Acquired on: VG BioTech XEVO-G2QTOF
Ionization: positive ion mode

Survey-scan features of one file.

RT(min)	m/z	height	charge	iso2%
9.25	141.984	3.7e2	-	-
9.25	110.020	4.6e2	-	-
9.26	111.521	3.5e2	-	-
9.26	184.982	5.2e2	-	-
9.27	520.333	7.6e2	-	-
9.27	520.343	6.1e2	-	-
9.28	200.201	7.2e2	-	-
9.28	90.508	3.7e2	-	-
9.30	141.983	3.4e2	-	-
9.31	520.344	7.0e2	-	-
9.31	184.988	5.3e2	-	-
9.31	200.198	5.0e2	-	-
9.31	158.962	3.2e2	-	-
9.32	184.985	5.2e2	-	-
9.32	200.204	4.5e2	-	-
9.33	90.508	3.6e2	-	-
9.33	158.958	3.2e2	-	-
9.34	184.988	3.6e2	-	-
9.35	141.985	3.6e2	-	-
9.35	141.983	3.5e2	-	-
9.38	111.521	3.1e2	-	-
9.39	141.985	3.6e2	-	-
9.39	139.991	5.0e2	-	-
9.41	158.963	4.1e2	-	-
9.42	327.079	5.0e2	1	-
9.43	184.985	5.2e2	-	-
9.43	110.021	4.7e2	-	-
9.43	141.983	3.9e2	-	-
9.44	478.295	6.3e2	-	-
9.46	327.077	4.1e2	-	-
9.46	478.286	4.9e2	-	-
9.46	140.998	3.1e2	-	-
9.47	521.349	3.4e2	-	-
9.47	112.021	7.9e2	-	-
9.47	158.962	5.6e2	-	-
9.47	90.507	4.2e2	-	-
9.49	326.370	6.4e2	-	-
9.49	110.020	4.0e2	-	-
9.50	139.986	6.4e2	-	-
9.51	326.381	8.3e2	-	-
